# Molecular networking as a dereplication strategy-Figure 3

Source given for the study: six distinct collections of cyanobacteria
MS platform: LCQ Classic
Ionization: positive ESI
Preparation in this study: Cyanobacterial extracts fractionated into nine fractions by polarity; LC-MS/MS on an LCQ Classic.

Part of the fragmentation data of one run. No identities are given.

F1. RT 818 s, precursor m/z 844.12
285.06,0.03 324.72,0.05 330.66,0.03 358.97,0.05 376.87,0.06 397.93,0.12 443.80,0.04 447.78,0.03 461.87,0.98 467.89,0.13 469.15,0.05 575.00,1.00 590.91,0.03 601.96,0.08 627.06,0.09 645.28,0.05 646.06,0.03 678.96,0.04 727.02,0.03 740.93,0.03 759.31,0.05 769.19,0.04 799.96,0.02 825.29,0.02 826.21,0.47 843.87,0.04

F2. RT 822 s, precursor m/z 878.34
499.93,0.02 563.15,0.04 578.93,0.04 580.09,0.03 590.95,0.02 609.06,0.88 610.07,0.26 706.03,0.04 707.12,0.03 724.17,0.98 725.18,0.30 763.25,0.06 764.21,0.03 848.25,0.02 860.25,0.40 861.30,0.17 878.23,1.00

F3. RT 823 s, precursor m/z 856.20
269.96,0.05 358.82,0.03 397.03,1.00 416.03,0.02 431.83,0.09 441.96,0.03 450.33,0.02 459.83,0.13 467.68,0.02 480.18,0.02 498.05,0.22 557.02,0.03 568.97,0.40 586.78,0.10 610.11,0.05 627.93,0.09 666.87,0.02 711.06,0.06 723.33,0.04 737.17,0.03 755.18,0.07 794.12,0.06 808.19,0.06 812.08,0.19 820.07,0.16 826.08,0.34 828.06,0.02 838.10,0.90

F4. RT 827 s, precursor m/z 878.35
482.01,0.02 499.85,0.03 563.22,0.05 579.16,0.08 591.12,0.04 609.08,0.99 610.08,0.28 706.14,0.04 707.27,0.02 724.13,0.91 725.13,0.33 763.17,0.09 764.16,0.03 848.30,0.04 860.24,0.42 861.25,0.16 878.21,1.00

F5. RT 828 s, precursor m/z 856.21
269.68,0.04 397.08,1.00 429.93,0.03 431.87,0.09 441.89,0.07 459.89,0.19 467.90,0.07 479.92,0.04 498.03,0.19 557.07,0.04 568.90,0.36 586.74,0.06 595.88,0.04 610.01,0.14 614.25,0.06 628.05,0.05 657.24,0.02 692.75,0.02 737.23,0.06 794.10,0.11 808.21,0.07 812.19,0.21 820.01,0.13 820.66,0.02 826.10,0.46 838.16,0.97

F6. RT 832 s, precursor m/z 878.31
482.02,0.03 536.95,0.02 538.11,0.02 563.08,0.02 579.11,0.07 591.15,0.03 609.03,1.00 610.05,0.25 626.78,0.03 706.25,0.06 707.14,0.03 723.50,0.04 724.18,0.84 725.16,0.31 763.14,0.11 848.41,0.05 860.24,0.37 861.25,0.25 878.25,0.92

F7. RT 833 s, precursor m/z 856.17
269.81,0.05 397.03,1.00 431.98,0.08 441.81,0.02 459.87,0.16 480.13,0.05 498.00,0.18 556.96,0.05 568.98,0.34 610.07,0.14 627.96,0.04 723.19,0.04 737.21,0.05 754.97,0.03 794.25,0.08 808.20,0.04 812.21,0.32 819.97,0.17 826.12,0.39 838.10,0.83

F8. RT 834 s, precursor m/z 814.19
330.87,0.03 358.90,0.05 370.92,0.05 438.00,0.03 443.86,0.09 455.46,0.04 456.08,0.44 495.11,0.03 571.01,0.32 580.02,0.02 584.11,0.03 602.05,0.03 707.15,0.06 725.03,0.10 729.21,0.02 796.11,1.00

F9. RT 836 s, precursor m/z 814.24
358.94,0.03 370.90,0.06 438.27,0.03 443.93,0.15 456.02,0.51 570.98,0.39 580.12,0.02 584.04,0.04 707.23,0.03 725.19,0.08 796.14,1.00

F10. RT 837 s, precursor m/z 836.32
443.84,0.03 571.17,0.03 593.07,1.00 594.10,0.22 682.12,0.51 683.12,0.12 747.16,0.21 748.29,0.08 818.50,0.02 836.23,0.67

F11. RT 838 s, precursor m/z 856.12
335.10,0.21 396.74,0.74 431.98,0.68 557.01,0.59 569.05,0.76 611.00,0.12 613.10,0.11 623.03,0.07 698.34,0.31 701.02,0.28 737.36,0.22 783.98,0.23 820.24,0.17 838.10,1.00

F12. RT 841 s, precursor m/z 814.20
358.93,0.05 371.12,0.04 443.92,0.11 456.02,0.56 495.06,0.02 570.99,0.37 580.10,0.02 583.97,0.03 707.19,0.02 711.12,0.03 725.18,0.07 796.15,1.00

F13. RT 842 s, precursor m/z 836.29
537.04,0.03 571.16,0.03 593.09,1.00 594.12,0.23 610.70,0.03 682.15,0.44 683.28,0.10 729.11,0.04 747.18,0.17 748.28,0.06 818.11,0.02 836.25,0.59

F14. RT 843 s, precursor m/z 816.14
359.98,0.02 370.80,0.02 372.01,0.03 443.96,0.04 444.94,0.04 456.07,0.23 457.08,0.22 571.00,0.10 572.06,0.16 726.10,0.04 797.17,1.00 798.23,0.09

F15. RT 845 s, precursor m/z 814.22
358.86,0.04 370.92,0.04 438.20,0.04 443.96,0.14 456.05,0.50 495.05,0.03 570.99,0.38 584.02,0.04 598.05,0.02 602.14,0.02 707.09,0.06 725.16,0.06 795.44,0.03 796.17,1.00

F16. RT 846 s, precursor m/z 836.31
537.01,0.03 571.11,0.03 593.07,1.00 594.10,0.18 682.12,0.53 683.12,0.10 729.38,0.06 730.30,0.02 747.22,0.19 748.30,0.05 819.09,0.02 836.21,0.85

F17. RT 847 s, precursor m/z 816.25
360.20,0.03 371.16,0.03 444.12,0.05 444.98,0.04 455.98,0.18 457.05,0.31 458.13,0.02 570.94,0.10 571.99,0.16 572.99,0.07 599.15,0.04 726.16,0.04 797.18,1.00 798.26,0.37

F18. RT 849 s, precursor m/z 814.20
359.02,0.04 371.06,0.05 438.25,0.05 443.89,0.12 456.03,0.57 570.99,0.47 580.03,0.03 583.92,0.03 707.26,0.05 711.19,0.03 725.06,0.07 796.17,1.00

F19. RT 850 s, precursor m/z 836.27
443.92,0.04 483.79,0.02 537.10,0.04 571.05,0.03 593.06,1.00 594.06,0.18 682.14,0.58 683.13,0.10 729.25,0.04 730.23,0.03 747.20,0.25 748.24,0.06 818.16,0.04 836.24,0.83

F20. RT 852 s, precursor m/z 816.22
370.88,0.02 443.88,0.05 444.98,0.05 456.01,0.21 457.03,0.27 495.92,0.04 570.83,0.05 572.00,0.19 573.03,0.03 726.19,0.03 727.18,0.03 797.15,1.00 798.13,0.09

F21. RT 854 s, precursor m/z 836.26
443.87,0.03 537.12,0.02 570.93,0.02 577.43,0.02 593.03,1.00 594.09,0.18 682.14,0.63 683.19,0.11 729.14,0.04 747.16,0.22 748.25,0.04 836.23,0.71

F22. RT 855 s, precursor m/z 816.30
371.15,0.02 371.98,0.03 428.78,0.02 439.30,0.03 443.61,0.04 444.77,0.02 455.99,0.45 457.13,0.26 457.85,0.11 494.86,0.02 570.87,0.06 571.99,0.19 572.94,0.07 615.98,0.03 670.44,0.02 687.90,0.03 711.85,0.03 713.17,0.03 723.21,0.02 725.88,0.07 772.19,0.02 797.15,1.00 798.18,0.40

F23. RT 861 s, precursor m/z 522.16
297.28,0.04 390.79,0.03 394.68,0.04 419.09,0.34 435.10,1.00 462.75,0.03 503.90,0.02 506.03,0.05 507.42,0.02 522.20,0.43

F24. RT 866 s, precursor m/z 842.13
269.88,0.09 330.89,0.13 358.93,0.48 383.02,0.07 429.94,0.08 441.86,0.21 443.98,0.02 459.90,0.19 484.02,0.22 554.81,1.00 572.74,0.12 610.16,0.02 709.00,0.04 824.06,0.17

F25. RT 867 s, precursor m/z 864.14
613.08,0.05 692.21,0.05 710.20,1.00 711.24,0.09 846.21,0.20 864.25,0.39

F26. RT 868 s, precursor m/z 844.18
269.91,0.11 270.91,0.03 330.89,0.04 331.96,0.08 358.92,0.39 359.93,0.27 360.87,0.03 383.00,0.08 384.10,0.05 430.01,0.04 431.01,0.05 431.95,0.03 434.04,0.03 442.03,0.08 442.94,0.17 443.84,0.02 460.06,0.21 460.99,0.08 465.89,0.02 467.27,0.03 483.94,0.23 485.06,0.20 486.06,0.03 546.18,0.02 554.02,0.04 554.86,0.45 555.88,1.00 556.91,0.14 572.80,0.12 573.78,0.19 574.83,0.02 628.92,0.03 807.26,0.02 825.22,0.44 826.26,0.09

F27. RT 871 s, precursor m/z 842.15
269.86,0.05 330.81,0.13 358.91,0.57 382.99,0.14 429.88,0.07 431.66,0.04 441.90,0.18 459.88,0.28 484.00,0.22 554.82,1.00 572.84,0.11 709.03,0.04 727.05,0.02 824.11,0.23

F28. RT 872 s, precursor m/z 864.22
594.99,0.02 613.19,0.07 692.30,0.05 710.20,1.00 711.20,0.26 834.37,0.03 845.66,0.03 846.28,0.19 847.21,0.07 864.25,0.52

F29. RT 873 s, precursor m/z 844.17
269.98,0.10 270.79,0.04 330.92,0.11 332.03,0.02 358.96,0.39 359.94,0.16 360.90,0.04 382.90,0.09 383.97,0.08 429.99,0.06 430.74,0.06 432.96,0.02 441.85,0.10 442.97,0.12 459.92,0.12 460.87,0.19 465.82,0.05 483.87,0.13 484.98,0.27 554.85,0.57 555.85,1.00 556.94,0.13 572.79,0.08 573.80,0.22 575.24,0.02 627.96,0.04 629.02,0.02 825.25,0.23 826.17,0.05

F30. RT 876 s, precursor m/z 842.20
269.88,0.08 330.95,0.09 358.88,0.61 383.05,0.10 429.91,0.09 441.85,0.17 459.89,0.22 484.06,0.19 554.16,0.05 554.84,1.00 572.74,0.12 610.02,0.03 709.05,0.05 824.19,0.22
